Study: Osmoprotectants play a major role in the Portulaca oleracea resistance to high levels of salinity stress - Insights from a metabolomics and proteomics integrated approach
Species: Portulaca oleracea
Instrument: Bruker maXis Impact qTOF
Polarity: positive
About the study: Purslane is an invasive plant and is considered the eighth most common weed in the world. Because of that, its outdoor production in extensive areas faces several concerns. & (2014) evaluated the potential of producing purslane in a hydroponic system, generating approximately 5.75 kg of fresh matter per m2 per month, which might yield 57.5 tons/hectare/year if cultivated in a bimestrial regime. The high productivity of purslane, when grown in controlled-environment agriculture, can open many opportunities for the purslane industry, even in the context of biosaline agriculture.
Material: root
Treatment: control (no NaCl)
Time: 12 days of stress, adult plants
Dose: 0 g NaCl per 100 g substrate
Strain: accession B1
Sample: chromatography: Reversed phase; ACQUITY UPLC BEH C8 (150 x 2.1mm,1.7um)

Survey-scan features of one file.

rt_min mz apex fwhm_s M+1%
0.90 219.0 5.2e3 2 -
0.90 203.1 3.8e3 1 -
0.91 181.1 5.4e3 3 -
0.92 134.0 3.3e3 3 -
0.92 104.1 4.3e4 3 -
0.92 184.1 3.0e3 3 -
0.93 130.0 9.5e3 5 -
0.93 335.1 9.0e3 3 -
0.93 147.1 4.6e3 3 -
0.93 279.0 3.7e3 2 -
0.93 305.1 3.2e3 3 -
0.94 197.0 6.5e3 2 -
0.95 99.0 6.9e4 4 -
0.95 416.9 2.9e3 3 -
0.95 261.0 3.9e3 4 -
0.97 258.1 3.4e3 3 -
0.97 102.1 2.7e3 4 -
0.98 148.1 7.6e3 3 -
0.99 195.1 5.2e3 4 -
1.00 220.0 3.1e3 5 -
1.01 212.1 3.1e3 4 -
1.01 145.0 4.3e3 5 -
1.02 198.1 6.3e3 5 -
1.02 109.0 2.7e3 4 -
1.02 163.1 4.4e3 6 -
1.08 224.1 6.2e3 20 -
1.09 152.1 5.5e3 3 -
1.12 242.1 2.5e3 4 -
1.13 138.1 7.3e3 2 -
1.13 116.1 2.6e3 3 -
1.16 189.0 3.7e3 7 -
1.16 286.1 3.4e3 2 -
1.16 251.1 3.3e3 2 -
1.17 93.1 3.1e3 2 -
1.17 255.1 2.8e3 2 -
1.18 365.1 6.1e3 16 -
1.19 360.1 3.4e4 13 16
1.19 325.1 3.2e4 3 14
1.19 97.0 7.3e3 3 -
1.19 738.2 4.8e3 4 34
1.19 259.1 4.5e3 4 -
1.20 163.1 5.6e4 3 8
1.20 145.0 3.3e4 3 8
1.20 127.0 2.3e4 3 10
1.20 289.1 1.0e4 3 17
1.20 85.0 8.4e3 3 -
1.20 343.1 5.9e3 5 -
1.20 180.1 4.1e3 13 -
1.20 685.2 3.5e3 3 -
1.20 702.3 1.4e4 4 35
1.20 307.1 3.4e3 4 -
1.20 109.0 2.9e3 3 -
1.21 198.1 3.3e3 6 -
1.21 224.1 1.2e4 7 16
1.21 381.1 2.8e3 14 -
1.22 396.0 4.5e3 14 28
1.43 278.0 3.4e3 4 -
1.43 322.0 3.0e3 5 -
1.48 157.0 2.6e3 5 -
1.69 343.1 2.8e3 4 -
1.83 142.0 2.5e3 28 -
2.26 103.1 2.7e3 116 -
2.53 438.0 3.1e3 7 -
2.54 210.1 4.7e3 7 -
2.55 394.0 3.0e3 7 -
2.56 215.0 7.0e3 7 -
2.56 147.0 4.1e3 6 -
2.56 175.0 7.4e3 6 -
2.56 129.0 4.2e3 7 -
2.56 157.0 3.2e3 6 -
2.57 193.0 3.5e3 6 -
2.58 139.0 2.8e3 7 -
2.58 407.0 3.1e3 8 -
2.63 137.1 2.6e3 7 -
2.74 222.1 9.0e3 9 -
2.75 169.0 3.2e3 9 -
2.76 227.0 5.6e3 10 -
2.76 187.0 7.9e3 6 -
3.12 180.1 4.3e3 10 -
3.47 180.1 1.4e4 11 -
3.60 168.1 6.5e3 9 -
3.63 137.1 9.0e3 9 -
3.88 164.1 5.5e3 12 -
3.90 166.1 9.2e3 10 -
4.34 152.1 3.4e3 12 -
4.76 224.1 3.3e4 6 -
4.78 225.1 4.6e3 8 -
5.13 166.1 2.6e3 5 -
5.18 152.1 5.2e3 5 -
5.19 121.1 1.4e4 5 11
5.31 194.1 9.9e3 23 -
5.44 344.1 3.6e3 16 -
5.85 121.1 5.8e3 387 -
5.88 348.1 5.1e3 3 -
5.89 227.1 2.9e3 3 -
5.91 120.1 2.5e3 4 -
5.95 151.1 6.7e3 4 -
5.95 182.1 3.5e3 4 -
6.03 480.2 3.0e3 4 -
6.05 187.1 3.1e3 4 -
